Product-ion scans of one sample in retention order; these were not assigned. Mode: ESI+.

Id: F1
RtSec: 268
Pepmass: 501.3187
ms2:
  109.0983: 325
  159.0771: 255
  159.1146: 249
  162.0510: 249
  173.1277: 1000
  187.0739: 239
  188.1121: 264
  271.2049: 270
  279.1660: 267
  297.2130: 242
  365.2437: 249
  465.3105: 264
  483.3125: 258
  485.3112: 261

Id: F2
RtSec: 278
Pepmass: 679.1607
ms2:
  147.0454: 1000
  186.0611: 165
  229.0658: 267
  231.0616: 248
  245.0856: 159
  318.1882: 154
  377.2379: 177
  393.1116: 146
  437.2622: 173
  441.1470: 169
  461.1102: 167
  504.9939: 184
  559.2128: 194
  574.2944: 161

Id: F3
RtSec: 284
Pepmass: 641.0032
ms2:
  130.8523: 236
  160.0827: 207
  187.1230: 180
  193.0684: 248
  243.0760: 223
  505.1990: 154
  524.8607: 148
  539.0001: 178
  549.0610: 156
  552.0399: 215
  561.3082: 156
  582.0222: 254
  592.7237: 242
  602.0287: 1000

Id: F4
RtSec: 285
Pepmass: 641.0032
ms2:
  227.1476: 132
  261.2184: 127
  300.9809: 123
  365.1417: 169
  388.8503: 128
  516.2253: 137
  527.2332: 137
  572.8032: 127
  582.0034: 132
  602.0193: 1000
  603.0124: 130
  613.0125: 135
  635.9754: 199
  640.9976: 153

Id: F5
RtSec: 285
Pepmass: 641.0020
ms2:
  131.0825: 101
  270.0983: 99
  339.9277: 101
  398.9955: 115
  486.8713: 145
  494.7736: 95
  540.0273: 125
  554.0031: 95
  558.4576: 99
  565.3083: 119
  582.0181: 156
  602.0197: 1000
  602.9623: 123
  623.2902: 98

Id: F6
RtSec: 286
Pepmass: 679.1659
ms2:
  119.0359: 109
  120.0555: 108
  147.0445: 1000
  148.0520: 129
  149.0638: 93
  232.0609: 86
  287.0191: 103
  287.0692: 165
  288.0587: 194
  309.7976: 84
  344.0077: 97
  358.9848: 102
  565.0048: 128
  565.3229: 89

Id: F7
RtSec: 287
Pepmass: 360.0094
ms2:
  120.0771: 102
  129.0586: 133
  145.1001: 202
  162.1269: 1000
  163.0654: 144
  167.9989: 118
  185.1464: 141
  222.1452: 96
  223.1612: 107
  266.1155: 94
  280.0416: 118
  282.1707: 102
  351.0429: 83
  355.9580: 90

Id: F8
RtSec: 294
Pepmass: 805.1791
ms2:
  147.0421: 724
  169.0260: 278
  253.0433: 90
  373.0793: 94
  406.9984: 90
  434.7914: 96
  443.1572: 114
  519.1245: 1000
  520.1213: 305
  603.0358: 91
  656.2021: 112
  695.9405: 101
  697.2839: 125
  706.9944: 105

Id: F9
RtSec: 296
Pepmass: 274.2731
ms2:
  102.0880: 77
  106.0835: 61
  106.1459: 22
  140.9147: 31
  184.9897: 19
  189.1262: 28
  194.9389: 21
  195.1330: 31
  225.0115: 19
  230.2464: 64
  241.2349: 20
  256.2573: 183
  257.2578: 37
  274.2701: 1000

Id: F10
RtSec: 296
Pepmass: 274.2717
ms2:
  102.0905: 358
  106.0812: 437
  143.9936: 245
  197.1221: 371
  203.0330: 245
  231.2704: 308
  232.2509: 278
  240.0443: 265
  256.2592: 1000
  256.2827: 858
  257.2706: 262
  258.2527: 229
  258.2770: 345
  259.0819: 242

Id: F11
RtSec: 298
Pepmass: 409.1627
ms2:
  178.1478: 620
  182.9488: 768
  185.0009: 657
  203.0115: 602
  209.1024: 657
  217.1004: 667
  237.1696: 630
  281.0342: 574
  289.0845: 1000
  290.2032: 731
  310.9772: 593
  311.0850: 611
  323.1928: 639
  351.0323: 731

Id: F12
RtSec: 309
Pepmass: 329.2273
ms2:
  98.9789: 131
  145.0629: 147
  149.0576: 144
  161.0849: 123
  161.1240: 124
  188.9017: 117
  189.1262: 102
  233.1459: 89
  238.1164: 91
  245.0923: 120
  264.1608: 94
  267.0596: 126
  276.1968: 91
  329.2235: 1000

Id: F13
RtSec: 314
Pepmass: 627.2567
ms2:
  147.0448: 104
  185.1308: 133
  187.0884: 97
  478.9850: 136
  507.2248: 217
  541.0182: 124
  541.0505: 132
  542.0172: 215
  543.0270: 134
  559.0286: 152
  560.0038: 126
  623.0362: 158
  624.0405: 1000
  625.0514: 325

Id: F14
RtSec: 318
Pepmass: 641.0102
ms2:
  323.1580: 253
  361.2163: 318
  377.0196: 287
  393.1882: 267
  409.1884: 362
  414.0025: 334
  503.3733: 311
  507.2767: 382
  518.8427: 284
  554.9586: 263
  567.3860: 281
  602.0164: 716
  602.0467: 1000
  602.1449: 294

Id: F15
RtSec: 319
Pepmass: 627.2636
ms2:
  107.0765: 126
  144.0867: 112
  399.2446: 141
  476.9928: 126
  482.9326: 141
  507.2288: 199
  560.0349: 138
  567.2643: 130
  568.2296: 154
  623.0391: 198
  623.9754: 162
  624.0455: 1000
  624.9749: 118
  625.0508: 360

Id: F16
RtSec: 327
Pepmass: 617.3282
ms2:
  131.0794: 205
  143.0831: 344
  157.0976: 235
  240.1711: 1000
  269.9219: 194
  289.9366: 207
  292.9256: 307
  300.2024: 221
  350.9319: 198
  393.9715: 329
  475.9954: 442
  477.9773: 585
  540.0118: 703
  615.3126: 215

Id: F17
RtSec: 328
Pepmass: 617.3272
ms2:
  143.0824: 282
  157.0988: 649
  165.0747: 255
  204.9658: 285
  240.1736: 942
  240.9698: 277
  287.9511: 266
  351.9559: 365
  372.6834: 280
  393.9755: 400
  455.9814: 403
  475.9949: 595
  477.9828: 441
  540.0095: 1000

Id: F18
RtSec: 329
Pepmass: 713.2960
ms2:
  151.1039: 607
  179.0993: 900
  183.0985: 593
  191.0992: 707
  219.1742: 628
  271.1677: 1000
  289.0323: 707
  291.1044: 593
  351.1313: 736
  403.7306: 657
  615.0740: 657
  654.2825: 929
  655.3115: 728
  679.3375: 607

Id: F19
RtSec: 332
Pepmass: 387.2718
ms2:
  111.0780: 95
  155.0104: 70
  165.0850: 56
  179.1410: 44
  206.0300: 65
  226.0025: 59
  310.1394: 89
  329.9673: 55
  385.2256: 46
  387.2709: 1000

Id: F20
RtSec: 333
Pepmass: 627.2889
ms2:
  151.1026: 127
  160.0719: 144
  263.2119: 110
  340.6569: 160
  354.9484: 161
  382.2898: 100
  475.0385: 103
  494.2307: 130
  542.0150: 140
  565.2280: 133
  594.2520: 99
  624.0345: 1000
  625.0290: 355
  627.2826: 289

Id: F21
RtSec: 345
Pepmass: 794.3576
ms2:
  116.9177: 121
  178.8849: 117
  229.1816: 119
  292.2041: 132
  352.2305: 228
  555.2458: 116
  614.2974: 160
  661.0046: 113
  665.2878: 127
  674.3149: 208
  734.3209: 736
  735.3394: 147
  736.3488: 113
  794.3484: 1000

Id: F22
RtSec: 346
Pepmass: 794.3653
ms2:
  135.1165: 125
  176.1515: 122
  209.1245: 125
  246.1588: 96
  265.1983: 96
  281.1563: 109
  292.2021: 118
  356.8836: 100
  422.9892: 92
  693.9681: 116
  711.9238: 234
  734.3359: 155
  735.3352: 151
  794.3534: 1000

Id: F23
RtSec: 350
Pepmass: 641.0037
ms2:
  163.1189: 257
  178.0503: 280
  181.0818: 347
  185.0386: 222
  340.2329: 219
  355.0260: 254
  376.1323: 248
  499.3165: 216
  572.0234: 334
  579.3146: 212
  602.0226: 1000
  622.0252: 225
  622.3833: 216
  641.0040: 592

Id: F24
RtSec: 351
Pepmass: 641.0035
ms2:
  145.1028: 698
  183.9578: 289
  195.1219: 285
  196.9574: 328
  344.1496: 421
  371.1550: 332
  373.2608: 421
  509.1743: 289
  509.7012: 383
  515.0598: 289
  578.2450: 332
  602.0426: 1000
  603.0349: 345
  639.3935: 302

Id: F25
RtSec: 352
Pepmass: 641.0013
ms2:
  221.1122: 233
  252.2008: 208
  261.2107: 238
  278.0963: 189
  295.2018: 201
  295.2267: 196
  385.2368: 171
  448.7462: 186
  495.8553: 228
  499.1036: 203
  528.2454: 191
  554.2190: 253
  602.0196: 1000
  603.0410: 273

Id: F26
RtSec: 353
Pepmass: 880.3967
ms2:
  188.1501: 166
  319.2135: 181
  324.2054: 156
  469.7632: 255
  483.9220: 154
  557.4816: 163
  569.2752: 157
  700.3145: 215
  760.3535: 208
  761.3585: 197
  820.3704: 322
  821.3708: 244
  822.3920: 163
  880.4009: 1000

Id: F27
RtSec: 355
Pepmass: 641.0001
ms2:
  143.0203: 216
  150.0671: 220
  190.0500: 214
  195.1386: 190
  235.1538: 183
  236.1380: 200
  245.1788: 196
  300.9749: 159
  315.1513: 216
  541.1765: 205
  542.1173: 198
  602.0248: 1000
  621.2534: 183
  622.2391: 211

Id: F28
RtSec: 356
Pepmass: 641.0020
ms2:
  167.0995: 139
  275.1898: 130
  289.9407: 179
  346.9689: 127
  352.0236: 130
  363.1831: 144
  389.2955: 150
  483.1938: 137
  533.2633: 120
  555.9979: 137
  579.3097: 145
  601.0573: 176
  601.9714: 122
  602.0261: 1000

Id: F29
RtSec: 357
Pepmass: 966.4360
ms2:
  109.0984: 150
  167.0867: 164
  207.1147: 135
  215.0031: 140
  227.1793: 140
  333.2022: 164
  464.2679: 110
  530.7221: 130
  557.1393: 146
  606.1122: 136
  846.3970: 147
  906.4266: 324
  908.4304: 129
  966.4289: 1000

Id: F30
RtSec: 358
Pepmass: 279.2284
ms2:
  105.0665: 119
  107.0844: 80
  150.0837: 81
  152.1055: 136
  153.1083: 89
  155.0742: 85
  187.2393: 102
  195.0920: 227
  196.8530: 117
  201.1585: 117
  224.0764: 85
  224.1274: 1000
  225.1281: 142
  251.1629: 115

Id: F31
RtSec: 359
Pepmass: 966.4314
ms2:
  157.0961: 107
  240.0017: 112
  347.9797: 97
  350.2080: 122
  523.1956: 141
  567.8583: 100
  680.9952: 124
  794.0231: 99
  847.4039: 239
  848.3906: 106
  906.3988: 131
  906.4597: 124
  956.4520: 115
  966.4312: 1000

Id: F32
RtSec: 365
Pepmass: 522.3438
ms2:
  125.0039: 111
  155.0870: 81
  161.0905: 82
  177.1328: 72
  184.0713: 1000
  184.1241: 145
  236.2374: 71
  257.1454: 66
  276.8581: 77
  383.2482: 72
  387.1606: 71
  419.2829: 63
  422.2478: 93
  485.2574: 60

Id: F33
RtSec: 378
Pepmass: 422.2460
ms2:
  119.0799: 186
  158.0805: 101
  203.0374: 105
  221.0506: 123
  240.1311: 167
  250.0973: 276
  299.1744: 131
  310.1139: 121
  321.0556: 108
  362.2164: 203
  365.1284: 412
  366.1171: 106
  381.2149: 108
  422.2433: 1000

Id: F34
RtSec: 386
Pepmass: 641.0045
ms2:
  177.0914: 529
  216.1602: 478
  227.1981: 458
  235.0974: 613
  286.9744: 490
  340.8591: 445
  351.2394: 490
  449.9757: 452
  460.6748: 426
  544.0893: 445
  580.9484: 445
  589.3861: 484
  602.0313: 1000
  602.3972: 484

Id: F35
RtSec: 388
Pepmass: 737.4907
ms2:
  137.0558: 68
  268.1149: 75
  297.1661: 58
  341.1479: 70
  374.2525: 70
  380.2416: 1000
  381.2458: 152
  382.2536: 109
  412.1153: 58
  438.2357: 69
  451.4104: 62
  464.9069: 70
  659.9861: 53
  718.5379: 65

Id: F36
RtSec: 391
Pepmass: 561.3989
ms2:
  107.0867: 149
  146.0716: 120
  175.0753: 103
  209.1224: 108
  210.1023: 125
  268.0414: 127
  296.9949: 102
  314.8548: 110
  353.1905: 119
  364.2947: 108
  385.1972: 146
  407.0764: 120
  559.3152: 122
  561.3935: 1000

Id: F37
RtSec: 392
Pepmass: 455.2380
ms2:
  121.0944: 83
  138.0555: 89
  148.1178: 75
  157.9560: 74
  178.0750: 91
  189.1236: 96
  207.1002: 72
  210.0791: 108
  227.1075: 93
  269.1780: 93
  341.2079: 84
  369.3109: 74
  393.3218: 86
  455.2422: 1000

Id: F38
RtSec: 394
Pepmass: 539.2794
ms2:
  155.1112: 221
  165.0931: 1000
  167.0791: 241
  183.1036: 790
  195.1068: 217
  225.1125: 604
  243.1320: 452
  285.1312: 186
  286.1341: 181
  368.1557: 212
  427.1743: 183
  443.1657: 175
  499.0800: 188
  537.3765: 217

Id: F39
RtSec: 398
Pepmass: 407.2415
ms2:
  149.0926: 751
  167.1062: 327
  168.0987: 230
  195.1005: 220
  214.1047: 191
  235.0883: 207
  255.1628: 194
  295.1177: 668
  296.1237: 270
  303.2269: 183
  311.8205: 209
  323.2217: 194
  333.1740: 186
  347.2166: 1000

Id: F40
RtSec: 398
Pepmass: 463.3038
ms2:
  105.0675: 561
  109.0996: 1000
  119.0513: 588
  147.1100: 540
  156.0780: 973
  173.1306: 771
  188.1407: 669
  339.1570: 750
  343.1753: 540
  357.1784: 662
  377.1940: 574
  393.1942: 960
  405.2135: 872
  424.1641: 683

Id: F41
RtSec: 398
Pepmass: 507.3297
ms2:
  112.0639: 163
  119.0833: 170
  190.8192: 107
  215.0853: 107
  260.1208: 114
  307.1727: 129
  339.1647: 107
  341.2026: 102
  364.1825: 127
  369.8036: 102
  403.1657: 93
  491.3935: 99
  504.7250: 97
  507.3308: 1000

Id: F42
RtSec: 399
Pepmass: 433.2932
ms2:
  131.0761: 73
  143.0833: 78
  145.0954: 56
  159.1134: 51
  167.1214: 44
  173.0987: 77
  173.1306: 1000
  174.1371: 139
  185.1291: 174
  186.1344: 90
  197.1244: 53
  199.1455: 56
  213.1661: 63
  327.2278: 74

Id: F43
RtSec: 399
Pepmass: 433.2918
ms2:
  95.0849: 165
  147.0798: 176
  148.0845: 126
  173.1308: 1000
  174.1354: 493
  184.9315: 161
  185.1295: 403
  186.1401: 192
  191.0421: 128
  200.1293: 168
  211.1440: 135
  212.1523: 152
  241.2057: 156
  284.2657: 149

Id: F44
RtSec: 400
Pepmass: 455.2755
ms2:
  109.0980: 58
  161.0992: 122
  179.1814: 53
  189.1572: 69
  191.1426: 61
  208.1347: 51
  221.1649: 51
  239.0667: 48
  241.2032: 49
  247.1017: 60
  303.2334: 69
  360.0345: 54
  378.3876: 55
  455.2706: 1000

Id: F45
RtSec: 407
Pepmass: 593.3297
ms2:
  111.0679: 50
  121.0970: 48
  152.0522: 50
  172.0784: 74
  189.0863: 56
  190.0548: 55
  198.0703: 69
  231.2121: 48
  248.1055: 53
  261.1105: 57
  281.2000: 49
  390.0984: 52
  413.2388: 64
  593.3251: 1000

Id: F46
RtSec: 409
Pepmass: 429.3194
ms2:
  123.0804: 149
  149.0590: 121
  163.1433: 103
  230.1442: 62
  241.1561: 107
  255.2062: 79
  257.1728: 92
  313.2201: 89
  327.1315: 78
  395.3948: 67
  413.3313: 64
  426.3258: 102
  427.4343: 65
  429.3185: 1000

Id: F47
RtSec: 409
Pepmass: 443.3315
ms2:
  95.0864: 162
  121.0838: 137
  165.0066: 132
  165.0454: 199
  165.0885: 753
  165.1133: 339
  166.0284: 155
  181.0663: 150
  181.1178: 799
  283.1382: 162
  298.2095: 173
  325.2473: 167
  326.2461: 180
  443.3360: 1000

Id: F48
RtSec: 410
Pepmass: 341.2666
ms2:
  105.0331: 99
  121.1020: 124
  256.2734: 102
  257.2749: 116
  265.1508: 142
  283.2516: 107
  296.2871: 89
  339.2204: 112
  341.2661: 1000

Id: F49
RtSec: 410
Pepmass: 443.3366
ms2:
  135.1060: 113
  145.0956: 104
  149.1017: 100
  165.0863: 1000
  166.0956: 186
  181.1216: 529
  182.1169: 105
  193.1410: 94
  229.1921: 97
  297.2023: 197
  298.2131: 184
  425.3351: 118
  441.4151: 97
  443.3353: 782

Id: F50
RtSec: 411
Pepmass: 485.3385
ms2:
  192.0983: 933
  194.0623: 705
  203.1382: 886
  210.1080: 990
  233.1770: 847
  243.1297: 695
  290.2602: 1000
  297.0981: 581
  306.7588: 724
  389.2411: 742
  389.2677: 600
  401.8714: 714
  425.2915: 619
  445.3080: 724

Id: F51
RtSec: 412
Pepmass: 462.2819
ms2:
  95.0824: 109
  131.0844: 114
  153.0870: 94
  163.1093: 178
  181.1224: 356
  182.1278: 109
  208.1296: 216
  226.1424: 110
  290.1322: 107
  342.2433: 102
  350.1639: 90
  351.1595: 188
  403.2726: 118
  462.2802: 1000

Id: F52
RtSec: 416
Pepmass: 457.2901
ms2:
  95.0424: 80
  105.0654: 92
  127.0756: 130
  175.1489: 87
  186.8268: 118
  189.0161: 83
  232.0876: 92
  243.1152: 88
  291.1500: 86
  294.1427: 89
  299.0833: 83
  307.0888: 87
  413.2448: 81
  457.2898: 1000

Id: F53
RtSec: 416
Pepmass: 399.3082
ms2:
  95.0639: 48
  113.9608: 41
  118.9600: 49
  126.9660: 42
  133.9714: 112
  165.0523: 47
  186.9574: 35
  204.9717: 32
  205.2051: 40
  229.0670: 52
  267.0366: 56
  373.9660: 50
  381.0958: 37
  399.3083: 1000

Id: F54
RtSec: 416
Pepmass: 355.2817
ms2:
  101.9636: 135
  164.1005: 149
  200.1334: 152
  215.1796: 111
  226.1944: 82
  228.8481: 146
  259.1032: 143
  268.2421: 95
  273.0714: 154
  294.2273: 45
  297.8265: 79
  338.2803: 130
  355.2827: 1000

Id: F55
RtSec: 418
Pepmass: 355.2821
ms2:
  113.0773: 95
  123.1179: 118
  132.0886: 106
  156.1068: 93
  160.9477: 95
  161.1401: 105
  173.1044: 111
  182.1181: 105
  227.2305: 77
  239.9914: 72
  286.2022: 70
  291.2025: 93
  327.1822: 88
  355.2806: 1000

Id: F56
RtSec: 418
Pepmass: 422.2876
ms2:
  119.0845: 135
  133.0995: 149
  162.9218: 156
  163.0144: 113
  180.0954: 117
  197.1266: 116
  208.1437: 114
  209.1203: 332
  211.0743: 145
  250.0842: 130
  250.1410: 1000
  250.2057: 141
  264.2666: 144
  310.1824: 119

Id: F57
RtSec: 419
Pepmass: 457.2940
ms2:
  119.0835: 67
  121.0628: 115
  163.1158: 76
  173.1020: 65
  208.1319: 98
  210.1136: 65
  211.1270: 76
  226.1447: 154
  227.1534: 68
  231.1671: 65
  282.1918: 75
  285.1060: 61
  314.9914: 68
  457.2929: 1000

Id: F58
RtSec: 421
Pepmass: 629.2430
ms2:
  136.9099: 156
  145.0693: 129
  160.0244: 145
  165.0972: 155
  354.1121: 158
  356.0696: 137
  378.2139: 120
  378.2445: 120
  444.3316: 134
  525.2586: 152
  526.2927: 123
  546.2294: 153
  553.2173: 1000
  555.2534: 152

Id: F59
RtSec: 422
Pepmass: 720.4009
ms2:
  142.9429: 614
  162.1339: 738
  217.0978: 745
  229.0789: 607
  242.1796: 862
  267.1812: 717
  268.1601: 600
  286.1763: 572
  346.1974: 614
  347.1990: 690
  364.1993: 1000
  600.3491: 993
  660.3636: 952
  661.3710: 697

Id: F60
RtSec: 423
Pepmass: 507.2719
ms2:
  105.0706: 86
  129.0653: 68
  151.1051: 59
  155.0919: 50
  161.1398: 61
  172.9502: 47
  217.1263: 59
  230.1548: 50
  251.0797: 49
  309.1343: 51
  337.2013: 65
  385.3196: 52
  486.2861: 70
  507.2779: 1000

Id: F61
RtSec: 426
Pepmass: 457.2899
ms2:
  136.0448: 48
  153.0698: 58
  179.0179: 66
  181.1034: 45
  191.1738: 112
  203.1720: 121
  206.1568: 56
  223.1464: 58
  255.1987: 50
  294.1439: 50
  325.3295: 51
  365.2845: 58
  377.2340: 67
  457.2879: 1000

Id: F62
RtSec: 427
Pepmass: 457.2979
ms2:
  109.0842: 70
  135.0736: 72
  155.0816: 73
  167.1167: 84
  179.0708: 83
  201.1859: 107
  204.2091: 72
  239.1752: 80
  253.1304: 72
  286.2600: 80
  287.2296: 86
  309.2383: 72
  377.1525: 74
  457.2954: 1000

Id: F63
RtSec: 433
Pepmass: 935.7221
ms2:
  435.3476: 25
  479.1827: 42
  479.2845: 124
  479.3433: 1000
  480.2657: 33
  480.3490: 315
  481.3455: 55

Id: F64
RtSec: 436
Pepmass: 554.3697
ms2:
  123.1216: 69
  165.0813: 85
  173.0766: 87
  189.1631: 93
  226.9664: 73
  257.0789: 85
  268.2048: 73
  275.2423: 77
  291.1152: 82
  389.2584: 72
  497.3057: 88
  531.2744: 78
  537.3221: 86
  554.3650: 1000

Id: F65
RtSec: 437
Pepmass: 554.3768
ms2:
  191.1790: 344
  211.0839: 315
  229.1035: 290
  251.1268: 308
  272.1833: 279
  313.1891: 587
  333.1411: 308
  340.2861: 351
  340.3163: 1000
  381.3139: 373
  450.3186: 355
  479.1979: 261
  497.2831: 775
  516.3229: 268

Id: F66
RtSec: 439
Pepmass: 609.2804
ms2:
  477.2146: 644
  485.2085: 294
  489.2263: 271
  531.1873: 297
  531.2178: 934
  532.2313: 345
  550.1598: 462
  550.2319: 711
  552.2491: 269
  559.2133: 708
  560.2290: 366
  563.2318: 308
  591.2256: 1000
  606.2979: 320

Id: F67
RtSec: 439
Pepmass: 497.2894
ms2:
  106.0775: 582
  123.0380: 392
  139.0725: 434
  143.0841: 402
  167.0683: 953
  173.1349: 482
  185.0806: 566
  293.0643: 402
  317.1830: 498
  331.2169: 434
  381.3436: 635
  429.2849: 429
  435.2921: 588
  495.3097: 1000

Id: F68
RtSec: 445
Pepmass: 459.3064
ms2:
  131.0888: 42
  149.1353: 42
  159.1158: 41
  165.1204: 42
  192.1868: 45
  205.1155: 77
  266.1844: 45
  338.2145: 41
  421.3499: 134
  422.3421: 45
  439.3516: 41
  456.3508: 69
  457.3474: 50
  459.3065: 1000

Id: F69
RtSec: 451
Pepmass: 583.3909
ms2:
  107.0766: 81
  176.1020: 91
  192.8354: 74
  229.1083: 65
  232.1824: 67
  283.0287: 69
  283.1509: 78
  312.1379: 63
  412.2650: 70
  467.2447: 67
  493.2848: 91
  541.8139: 94
  558.0297: 69
  583.3882: 1000

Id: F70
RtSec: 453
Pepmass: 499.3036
ms2:
  133.1042: 115
  151.0275: 136
  165.0853: 314
  167.0511: 96
  168.0867: 124
  181.0961: 121
  181.1170: 346
  190.1070: 94
  203.8977: 124
  236.1298: 318
  325.2844: 113
  453.3322: 95
  497.4074: 155
  499.3047: 1000

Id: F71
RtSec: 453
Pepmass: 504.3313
ms2:
  137.1015: 121
  165.0906: 110
  166.0583: 118
  171.0808: 146
  179.1234: 137
  181.1555: 117
  182.1264: 148
  205.2037: 121
  236.1250: 214
  236.1674: 126
  392.2164: 117
  392.2676: 113
  445.3593: 113
  504.3363: 1000

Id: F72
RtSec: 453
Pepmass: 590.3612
ms2:
  188.1335: 130
  207.1327: 159
  234.1415: 215
  280.1543: 128
  401.2491: 120
  474.2752: 137
  478.2299: 235
  479.2302: 134
  487.2471: 215
  488.2565: 141
  530.3428: 310
  532.2440: 357
  533.2374: 171
  590.3587: 1000

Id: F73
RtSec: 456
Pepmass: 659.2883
ms2:
  154.0933: 31
  261.1716: 33
  267.1240: 37
  280.1440: 40
  296.3041: 50
  341.0869: 48
  363.0806: 29
  407.3419: 31
  467.3341: 29
  516.4537: 40
  539.2048: 30
  588.3433: 33
  639.3123: 30
  659.2934: 1000

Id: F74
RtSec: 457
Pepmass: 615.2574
ms2:
  136.0707: 58
  184.0659: 60
  260.1789: 77
  293.0551: 63
  299.3325: 55
  539.1271: 64
  539.2421: 1000
  540.2289: 476
  541.2656: 119
  554.3915: 89
  612.3722: 120
  612.9058: 63
  613.3790: 102
  613.4185: 148

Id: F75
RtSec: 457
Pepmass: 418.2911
ms2:
  137.0611: 67
  140.0780: 165
  147.1349: 66
  178.1028: 62
  192.1060: 64
  209.9877: 83
  306.1694: 258
  307.1608: 94
  313.2158: 75
  340.3234: 61
  345.7983: 58
  363.2122: 61
  397.3218: 47
  418.2929: 1000

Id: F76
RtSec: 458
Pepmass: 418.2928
ms2:
  119.0785: 111
  152.9692: 116
  175.1427: 123
  191.1784: 126
  232.0892: 142
  254.1341: 137
  255.0856: 113
  262.2370: 155
  267.1170: 126
  306.1664: 444
  307.1495: 150
  307.2460: 111
  337.1219: 116
  418.2874: 1000

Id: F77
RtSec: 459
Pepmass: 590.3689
ms2:
  216.1353: 131
  244.1397: 314
  262.1364: 123
  280.1555: 137
  418.2165: 270
  460.2347: 190
  461.2297: 178
  528.3357: 121
  530.3495: 590
  531.3482: 156
  533.2547: 942
  534.2660: 132
  588.3467: 143
  590.3631: 1000

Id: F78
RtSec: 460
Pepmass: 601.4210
ms2:
  117.0901: 548
  166.1294: 481
  175.1267: 595
  233.1657: 1000
  255.0962: 430
  257.1041: 435
  313.2094: 456
  389.2519: 523
  447.2986: 975
  477.7653: 447
  503.3156: 464
  543.3677: 886
  563.3650: 578
  597.5414: 439

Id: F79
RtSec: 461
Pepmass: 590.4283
ms2:
  99.0857: 329
  108.0827: 390
  161.1293: 326
  216.1018: 314
  234.1488: 878
  280.1664: 550
  474.3133: 360
  478.2352: 340
  530.3020: 297
  530.3665: 1000
  531.3453: 677
  533.2274: 486
  533.2675: 558
  533.3259: 305

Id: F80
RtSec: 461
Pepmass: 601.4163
ms2:
  175.1368: 367
  193.0901: 586
  274.1109: 350
  313.1954: 371
  331.2021: 572
  389.2486: 1000
  390.2580: 382
  409.2624: 643
  447.2832: 929
  491.2542: 449
  506.3494: 625
  563.3613: 823
  564.3605: 590
  599.4517: 792

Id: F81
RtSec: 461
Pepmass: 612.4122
ms2:
  117.0859: 67
  135.1185: 45
  157.1231: 44
  175.1345: 49
  184.8962: 40
  186.1234: 64
  354.2080: 49
  397.9732: 44
  447.2910: 58
  538.1938: 39
  539.2565: 107
  609.2364: 74
  609.3226: 51
  612.4108: 1000

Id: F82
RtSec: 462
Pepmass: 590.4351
ms2:
  101.0882: 613
  115.0749: 478
  117.0869: 964
  175.1351: 578
  176.1308: 498
  278.1317: 610
  280.1443: 594
  479.2524: 502
  504.3211: 478
  530.3495: 566
  531.3360: 896
  587.4072: 1000
  588.3627: 594
  588.3959: 824

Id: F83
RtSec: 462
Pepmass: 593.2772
ms2:
  117.0855: 79
  133.0635: 64
  175.1323: 63
  262.1362: 131
  373.2008: 60
  460.2339: 65
  461.2578: 60
  487.2543: 65
  530.3542: 112
  533.2441: 297
  534.2563: 150
  590.3666: 234
  591.3657: 178
  593.2726: 1000

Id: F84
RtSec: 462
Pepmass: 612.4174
ms2:
  117.0874: 80
  169.1832: 41
  176.1373: 78
  222.1474: 45
  256.0942: 40
  322.1410: 43
  332.2019: 42
  353.1594: 47
  389.2459: 82
  447.2741: 50
  448.2928: 41
  563.3832: 53
  609.2680: 59
  612.4112: 1000

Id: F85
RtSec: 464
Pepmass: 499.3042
ms2:
  103.0486: 21
  177.0916: 16
  190.1145: 21
  207.1049: 19
  335.1744: 30
  335.2189: 190
  336.2086: 31
  387.2081: 23
  390.2284: 30
  443.3013: 18
  483.3253: 17
  497.3186: 17
  497.4049: 20
  499.3029: 1000

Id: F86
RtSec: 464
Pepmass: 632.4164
ms2:
  95.0828: 110
  128.0722: 99
  131.0298: 103
  169.0901: 110
  236.1396: 103
  275.8170: 141
  281.1108: 119
  348.1301: 118
  351.1013: 126
  460.2519: 181
  520.2874: 125
  572.3798: 191
  573.3856: 100
  632.4116: 1000

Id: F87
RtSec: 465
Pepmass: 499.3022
ms2:
  206.1263: 34
  211.1404: 25
  229.0544: 27
  236.1683: 24
  273.1787: 27
  285.2005: 24
  335.2186: 123
  336.2127: 25
  339.2198: 27
  352.9944: 30
  387.2313: 32
  441.2813: 25
  483.3693: 35
  499.3046: 1000

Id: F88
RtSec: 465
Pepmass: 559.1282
ms2:
  107.0820: 65
  224.0726: 66
  225.0481: 119
  227.0380: 102
  228.0191: 75
  268.9943: 63
  288.0074: 63
  355.0670: 78
  356.0740: 118
  357.0558: 104
  510.4028: 57
  519.3200: 99
  520.3141: 81
  559.1360: 1000

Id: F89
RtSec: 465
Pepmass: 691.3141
ms2:
  116.1056: 117
  193.1149: 124
  277.2000: 82
  333.2314: 75
  345.3007: 80
  387.2570: 85
  410.2581: 88
  435.2856: 142
  517.2980: 94
  629.4193: 166
  631.2433: 106
  669.4456: 73
  672.5111: 80
  691.3187: 1000

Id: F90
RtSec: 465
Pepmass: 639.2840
ms2:
  172.0964: 197
  394.0750: 263
  480.2447: 209
  481.2684: 216
  508.3467: 205
  519.2995: 189
  522.2673: 209
  525.1799: 224
  564.2552: 203
  565.2441: 1000
  566.2412: 211
  579.2745: 230
  637.4124: 197
  639.2797: 982

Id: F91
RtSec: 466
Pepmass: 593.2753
ms2:
  264.1238: 60
  419.2029: 51
  460.2222: 46
  461.2258: 57
  492.2472: 80
  505.2307: 52
  531.3312: 46
  532.2402: 52
  533.2515: 829
  534.2552: 182
  565.2690: 62
  591.2621: 417
  591.3439: 103
  593.2768: 1000

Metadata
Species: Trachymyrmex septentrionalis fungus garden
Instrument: maXis
Method: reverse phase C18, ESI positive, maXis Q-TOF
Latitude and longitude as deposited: 30.44 N, 84.50 W
Extract: dichloromethane-methanol 2:1
Material: fungus garden
Study: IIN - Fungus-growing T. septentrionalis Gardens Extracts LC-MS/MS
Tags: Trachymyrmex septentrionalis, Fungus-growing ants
